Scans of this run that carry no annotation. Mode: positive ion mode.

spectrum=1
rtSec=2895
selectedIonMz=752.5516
peak | mass | Abundance
1 | 119.082 | 7
2 | 146.982 | 100
3 | 184.076 | 19
4 | 330.281 | 8
5 | 361.270 | 13
6 | 362.277 | 8
7 | 392.297 | 17
8 | 393.291 | 9
9 | 441.237 | 10
10 | 442.239 | 7
11 | 478.336 | 9
12 | 486.299 | 8
13 | 490.305 | 8
14 | 549.493 | 9
15 | 551.504 | 31
16 | 570.489 | 8
17 | 570.522 | 7
18 | 571.447 | 13
19 | 573.489 | 42
20 | 574.486 | 11
21 | 611.531 | 10
22 | 697.472 | 19
23 | 725.562 | 7
24 | 726.581 | 8
25 | 731.821 | 8
26 | 734.534 | 8
27 | 750.512 | 7
28 | 752.561 | 47

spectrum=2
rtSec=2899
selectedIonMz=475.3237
peak | mass | Abundance
1 | 343.236 | 7
2 | 473.343 | 25
3 | 475.328 | 100

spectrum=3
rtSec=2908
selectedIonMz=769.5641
peak | mass | Abundance
1 | 125.005 | 9
2 | 126.096 | 10
3 | 146.982 | 44
4 | 162.952 | 7
5 | 184.074 | 100
6 | 185.075 | 14
7 | 239.248 | 6
8 | 478.336 | 7
9 | 479.349 | 6
10 | 551.505 | 8
11 | 573.479 | 7
12 | 574.488 | 7
13 | 577.525 | 8
14 | 578.519 | 6
15 | 599.503 | 13
16 | 626.504 | 7
17 | 627.548 | 11
18 | 628.532 | 10
19 | 697.470 | 11
20 | 709.519 | 9
21 | 723.481 | 8
22 | 727.465 | 7
23 | 728.482 | 7
24 | 756.546 | 34
25 | 757.549 | 17
26 | 758.555 | 7
27 | 766.569 | 14
28 | 767.577 | 10

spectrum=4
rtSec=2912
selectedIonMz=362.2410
peak | mass | Abundance
1 | 158.964 | 13
2 | 172.180 | 8
3 | 226.959 | 10
4 | 230.068 | 10
5 | 242.051 | 5
6 | 282.870 | 9
7 | 300.879 | 18
8 | 350.797 | 7
9 | 362.239 | 100

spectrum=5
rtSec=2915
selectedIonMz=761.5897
peak | mass | Abundance
1 | 146.982 | 9
2 | 184.074 | 100
3 | 185.076 | 6
4 | 757.553 | 8
5 | 758.557 | 5
6 | 761.590 | 19

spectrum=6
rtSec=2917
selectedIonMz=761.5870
peak | mass | Abundance
1 | 124.998 | 5
2 | 146.982 | 6
3 | 184.074 | 100
4 | 185.075 | 6
5 | 757.549 | 6
6 | 761.588 | 15

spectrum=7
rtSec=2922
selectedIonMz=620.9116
peak | mass | Abundance
1 | 311.290 | 100
2 | 340.360 | 84
3 | 358.372 | 32
4 | 562.034 | 25
5 | 618.465 | 19
6 | 620.904 | 30

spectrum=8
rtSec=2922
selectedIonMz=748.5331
peak | mass | Abundance
1 | 103.044 | 5
2 | 109.106 | 7
3 | 145.103 | 7
4 | 146.982 | 13
5 | 164.006 | 5
6 | 184.073 | 100
7 | 185.075 | 7
8 | 185.109 | 7
9 | 266.282 | 5
10 | 307.298 | 6
11 | 361.276 | 17
12 | 385.282 | 19
13 | 389.296 | 6
14 | 392.298 | 8
15 | 484.285 | 9
16 | 542.500 | 5
17 | 547.449 | 5
18 | 551.511 | 6
19 | 567.433 | 6
20 | 570.524 | 6
21 | 605.533 | 7
22 | 611.549 | 8
23 | 666.463 | 5
24 | 698.442 | 5
25 | 746.491 | 9
26 | 746.597 | 8
27 | 746.609 | 7
28 | 748.533 | 8

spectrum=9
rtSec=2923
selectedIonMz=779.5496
peak | mass | Abundance
1 | 145.098 | 9
2 | 146.982 | 100
3 | 184.074 | 87
4 | 184.111 | 10
5 | 385.270 | 11
6 | 390.701 | 9
7 | 392.281 | 9
8 | 441.227 | 13
9 | 478.322 | 10
10 | 504.350 | 9
11 | 574.494 | 10
12 | 575.486 | 12
13 | 577.527 | 56
14 | 578.525 | 18
15 | 597.486 | 13
16 | 598.501 | 11
17 | 599.504 | 90
18 | 600.513 | 30
19 | 601.497 | 10
20 | 623.479 | 12
21 | 697.489 | 10
22 | 721.476 | 15
23 | 723.494 | 42
24 | 724.478 | 18
25 | 756.549 | 37
26 | 757.555 | 17
27 | 775.544 | 11
28 | 776.554 | 17

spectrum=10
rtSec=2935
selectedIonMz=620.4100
peak | mass | Abundance
1 | 150.119 | 10
2 | 311.297 | 51
3 | 340.359 | 100
4 | 341.346 | 14
5 | 617.462 | 19
6 | 617.507 | 12
7 | 618.519 | 15

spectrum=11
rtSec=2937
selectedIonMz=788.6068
peak | mass | Abundance
1 | 146.984 | 5
2 | 184.073 | 100
3 | 185.074 | 9
4 | 551.493 | 5
5 | 552.520 | 5
6 | 605.569 | 5
7 | 666.485 | 6
8 | 725.553 | 5
9 | 756.552 | 9
10 | 757.572 | 6
11 | 784.579 | 11
12 | 784.732 | 4
13 | 785.587 | 12
14 | 786.609 | 12
15 | 788.608 | 14

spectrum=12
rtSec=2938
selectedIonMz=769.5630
peak | mass | Abundance
1 | 146.980 | 53
2 | 162.951 | 12
3 | 164.007 | 19
4 | 184.075 | 100
5 | 185.078 | 22
6 | 551.492 | 11
7 | 563.529 | 14
8 | 574.461 | 11
9 | 577.503 | 13
10 | 599.507 | 25
11 | 600.509 | 14
12 | 625.507 | 13
13 | 627.527 | 13
14 | 628.536 | 16
15 | 697.470 | 14
16 | 698.495 | 12
17 | 700.495 | 14
18 | 709.513 | 15
19 | 723.497 | 23
20 | 724.461 | 10
21 | 725.554 | 14
22 | 731.496 | 10
23 | 756.546 | 43
24 | 757.553 | 22
25 | 760.597 | 12
26 | 766.558 | 16
27 | 767.559 | 14
28 | 767.598 | 14

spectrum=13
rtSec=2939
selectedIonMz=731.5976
peak | mass | Abundance
1 | 184.074 | 100
2 | 185.078 | 5

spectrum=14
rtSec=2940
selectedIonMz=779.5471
peak | mass | Abundance
1 | 146.981 | 76
2 | 184.073 | 100
3 | 311.246 | 7
4 | 374.295 | 7
5 | 385.264 | 11
6 | 467.241 | 9
7 | 468.223 | 6
8 | 575.488 | 9
9 | 575.540 | 6
10 | 577.517 | 45
11 | 578.523 | 12
12 | 595.471 | 12
13 | 596.512 | 6
14 | 597.472 | 12
15 | 599.506 | 74
16 | 600.502 | 23
17 | 697.468 | 7
18 | 711.498 | 6
19 | 721.476 | 10
20 | 723.491 | 43
21 | 724.509 | 22
22 | 725.512 | 7
23 | 725.556 | 9
24 | 737.622 | 7
25 | 756.558 | 21
26 | 757.532 | 19
27 | 757.582 | 9
28 | 776.526 | 8

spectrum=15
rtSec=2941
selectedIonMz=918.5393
peak | mass | Abundance
1 | 146.979 | 100
2 | 599.492 | 35
3 | 723.510 | 29
4 | 723.558 | 43
5 | 757.548 | 37
6 | 758.564 | 31
7 | 778.497 | 28
8 | 782.571 | 45
9 | 784.580 | 28

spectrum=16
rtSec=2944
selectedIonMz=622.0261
peak | mass | Abundance
1 | 267.139 | 5
2 | 307.269 | 4
3 | 311.296 | 100
4 | 312.298 | 14
5 | 340.357 | 90
6 | 340.408 | 9
7 | 341.365 | 23
8 | 358.369 | 10
9 | 358.408 | 6
10 | 359.370 | 6
11 | 619.441 | 9
12 | 619.553 | 5
13 | 620.436 | 11

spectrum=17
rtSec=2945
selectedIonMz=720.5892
peak | mass | Abundance
1 | 95.083 | 9
2 | 109.106 | 8
3 | 124.997 | 5
4 | 146.976 | 10
5 | 184.074 | 100
6 | 185.078 | 11
7 | 478.329 | 6
8 | 502.494 | 6
9 | 542.494 | 48
10 | 543.490 | 10
11 | 577.510 | 9
12 | 666.487 | 12
13 | 678.542 | 7
14 | 717.468 | 15
15 | 718.528 | 8
16 | 718.593 | 11
17 | 718.658 | 6
18 | 720.583 | 17

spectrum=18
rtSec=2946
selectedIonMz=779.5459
peak | mass | Abundance
1 | 146.981 | 100
2 | 147.990 | 9
3 | 184.072 | 72
4 | 239.244 | 9
5 | 265.251 | 18
6 | 385.256 | 15
7 | 441.225 | 12
8 | 542.488 | 11
9 | 577.524 | 38
10 | 578.513 | 13
11 | 597.482 | 18
12 | 598.772 | 9
13 | 599.499 | 99
14 | 600.502 | 16
15 | 600.586 | 11
16 | 623.457 | 9
17 | 635.547 | 9
18 | 722.468 | 11
19 | 723.500 | 47
20 | 724.501 | 18
21 | 725.548 | 10
22 | 726.557 | 9
23 | 756.549 | 19
24 | 757.552 | 25
25 | 758.554 | 12
26 | 776.545 | 15
27 | 777.559 | 15
28 | 779.548 | 12

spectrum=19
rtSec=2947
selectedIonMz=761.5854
peak | mass | Abundance
1 | 146.986 | 7
2 | 184.074 | 100
3 | 185.077 | 9
4 | 757.558 | 14
5 | 758.550 | 8
6 | 759.557 | 4
7 | 761.590 | 22

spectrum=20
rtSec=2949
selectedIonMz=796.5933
peak | mass | Abundance
1 | 146.981 | 30
2 | 164.011 | 8
3 | 184.073 | 100
4 | 185.082 | 16
5 | 513.396 | 8
6 | 542.475 | 11
7 | 601.515 | 9
8 | 604.582 | 6
9 | 666.478 | 12
10 | 667.488 | 15
11 | 668.491 | 8
12 | 723.490 | 7
13 | 725.557 | 28
14 | 726.570 | 24
15 | 735.566 | 7
16 | 737.543 | 6
17 | 747.476 | 6
18 | 756.532 | 19
19 | 757.559 | 8
20 | 772.537 | 7
21 | 779.991 | 8
22 | 780.519 | 7
23 | 782.552 | 14
24 | 783.577 | 7
25 | 785.587 | 9
26 | 793.566 | 14
27 | 794.599 | 43
28 | 795.002 | 6

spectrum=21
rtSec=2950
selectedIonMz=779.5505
peak | mass | Abundance
1 | 146.983 | 100
2 | 184.074 | 71
3 | 389.314 | 17
4 | 392.284 | 10
5 | 467.259 | 12
6 | 468.262 | 8
7 | 573.493 | 11
8 | 577.515 | 30
9 | 578.525 | 23
10 | 595.479 | 15
11 | 597.490 | 16
12 | 598.484 | 12
13 | 598.561 | 11
14 | 599.497 | 78
15 | 600.502 | 23
16 | 635.549 | 15
17 | 719.438 | 8
18 | 721.471 | 12
19 | 723.499 | 43
20 | 724.489 | 38
21 | 726.561 | 8
22 | 734.556 | 8
23 | 756.552 | 21
24 | 757.558 | 12
25 | 775.514 | 11
26 | 776.553 | 21
27 | 777.570 | 14
28 | 779.546 | 16

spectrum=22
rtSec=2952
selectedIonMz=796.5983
peak | mass | Abundance
1 | 136.109 | 6
2 | 146.980 | 10
3 | 172.920 | 6
4 | 184.074 | 100
5 | 185.075 | 6
6 | 461.691 | 6
7 | 466.316 | 6
8 | 542.472 | 6
9 | 552.506 | 6
10 | 600.526 | 7
11 | 655.555 | 7
12 | 666.483 | 9
13 | 667.492 | 7
14 | 725.566 | 25
15 | 725.641 | 7
16 | 726.548 | 11
17 | 737.515 | 8
18 | 754.501 | 5
19 | 755.310 | 7
20 | 756.547 | 7
21 | 757.559 | 13
22 | 759.507 | 7
23 | 782.563 | 12
24 | 783.575 | 7
25 | 792.516 | 7
26 | 792.610 | 8
27 | 793.547 | 22
28 | 794.590 | 26

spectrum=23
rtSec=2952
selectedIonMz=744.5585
peak | mass | Abundance
1 | 117.075 | 7
2 | 117.866 | 7
3 | 146.982 | 24
4 | 147.988 | 6
5 | 184.073 | 100
6 | 185.081 | 10
7 | 365.267 | 7
8 | 385.272 | 8
9 | 542.488 | 8
10 | 543.496 | 11
11 | 551.514 | 6
12 | 573.497 | 14
13 | 600.499 | 11
14 | 603.531 | 14
15 | 604.532 | 7
16 | 697.502 | 7
17 | 703.563 | 7
18 | 725.547 | 28
19 | 726.552 | 19
20 | 727.562 | 7
21 | 732.578 | 6
22 | 734.556 | 14
23 | 735.557 | 14
24 | 736.574 | 6
25 | 740.533 | 10
26 | 741.536 | 16
27 | 741.837 | 7
28 | 742.566 | 21

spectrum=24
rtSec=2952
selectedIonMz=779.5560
peak | mass | Abundance
1 | 146.984 | 100
2 | 147.983 | 11
3 | 184.073 | 55
4 | 338.300 | 10
5 | 385.275 | 9
6 | 389.314 | 15
7 | 467.261 | 11
8 | 573.465 | 12
9 | 577.520 | 23
10 | 578.521 | 38
11 | 597.485 | 15
12 | 597.669 | 9
13 | 599.498 | 83
14 | 599.579 | 10
15 | 600.496 | 31
16 | 721.478 | 10
17 | 723.496 | 49
18 | 724.510 | 26
19 | 725.537 | 14
20 | 725.577 | 10
21 | 726.569 | 13
22 | 751.507 | 10
23 | 754.560 | 9
24 | 756.545 | 16
25 | 757.553 | 10
26 | 776.540 | 10
27 | 776.599 | 12
28 | 779.560 | 9

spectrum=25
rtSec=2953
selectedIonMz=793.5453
peak | mass | Abundance
1 | 146.982 | 21
2 | 164.009 | 9
3 | 184.073 | 100
4 | 185.078 | 10
5 | 185.983 | 12
6 | 479.336 | 9
7 | 542.482 | 10
8 | 627.528 | 11
9 | 649.520 | 19
10 | 650.526 | 8
11 | 666.465 | 23
12 | 666.497 | 18
13 | 667.491 | 11
14 | 725.555 | 30
15 | 726.571 | 20
16 | 727.559 | 15
17 | 730.518 | 9
18 | 732.482 | 9
19 | 733.503 | 10
20 | 737.544 | 12
21 | 755.518 | 9
22 | 756.541 | 22
23 | 757.545 | 11
24 | 782.575 | 11
25 | 789.655 | 10
26 | 790.550 | 25
27 | 791.543 | 10
28 | 793.547 | 31

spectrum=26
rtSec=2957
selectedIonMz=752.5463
peak | mass | Abundance
1 | 146.982 | 100
2 | 184.074 | 24
3 | 239.231 | 6
4 | 307.294 | 6
5 | 361.275 | 19
6 | 385.277 | 8
7 | 386.271 | 8
8 | 392.286 | 11
9 | 393.306 | 6
10 | 441.232 | 7
11 | 441.259 | 11
12 | 478.328 | 5
13 | 500.319 | 5
14 | 549.477 | 6
15 | 551.500 | 38
16 | 552.510 | 12
17 | 569.455 | 5
18 | 570.531 | 10
19 | 573.487 | 24
20 | 574.487 | 9
21 | 611.536 | 7
22 | 697.486 | 17
23 | 698.462 | 10
24 | 725.556 | 11
25 | 748.535 | 5
26 | 749.539 | 6
27 | 750.542 | 7
28 | 752.536 | 21

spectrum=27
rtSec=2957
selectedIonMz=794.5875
peak | mass | Abundance
1 | 125.001 | 6
2 | 146.979 | 14
3 | 159.104 | 7
4 | 173.126 | 7
5 | 178.103 | 7
6 | 184.074 | 100
7 | 465.243 | 7
8 | 542.496 | 22
9 | 543.485 | 11
10 | 627.534 | 8
11 | 631.565 | 7
12 | 651.550 | 12
13 | 666.491 | 20
14 | 667.477 | 7
15 | 668.580 | 5
16 | 725.554 | 36
17 | 726.565 | 7
18 | 737.515 | 7
19 | 747.495 | 6
20 | 756.553 | 15
21 | 757.534 | 7
22 | 782.557 | 11
23 | 783.582 | 13
24 | 784.583 | 11
25 | 790.545 | 8
26 | 791.532 | 6
27 | 792.508 | 10
28 | 792.580 | 15

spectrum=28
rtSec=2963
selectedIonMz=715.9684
peak | mass | Abundance
1 | 184.073 | 100
2 | 185.077 | 6
3 | 577.526 | 8
4 | 641.394 | 10
5 | 666.462 | 10
6 | 667.465 | 7
7 | 700.514 | 6
8 | 703.589 | 5
9 | 715.966 | 9

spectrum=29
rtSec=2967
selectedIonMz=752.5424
peak | mass | Abundance
1 | 146.982 | 100
2 | 147.982 | 12
3 | 184.074 | 45
4 | 239.232 | 10
5 | 361.272 | 17
6 | 362.274 | 10
7 | 364.246 | 13
8 | 385.277 | 11
9 | 392.291 | 18
10 | 441.230 | 10
11 | 542.491 | 11
12 | 551.500 | 61
13 | 552.505 | 16
14 | 569.450 | 9
15 | 571.480 | 12
16 | 573.486 | 56
17 | 574.489 | 16
18 | 666.462 | 13
19 | 666.494 | 14
20 | 694.437 | 9
21 | 694.520 | 10
22 | 695.478 | 18
23 | 697.480 | 68
24 | 698.479 | 24
25 | 725.552 | 30
26 | 726.569 | 15
27 | 749.538 | 12
28 | 752.538 | 52

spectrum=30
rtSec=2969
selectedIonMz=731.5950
peak | mass | Abundance
1 | 184.074 | 100
2 | 185.075 | 4
3 | 731.590 | 4

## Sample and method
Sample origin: Homo sapiens
Instrument: maXis
Study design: Metabolomics of human cystic fibrosis lung tissue samples analysed by mass spectrometry.
Clinical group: cystic fibrosis
Method: maXis instrument
Material: lung tissue
Data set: CysticFibrosis LungTissue
Keywords: Cysticn Fibrosis, lung
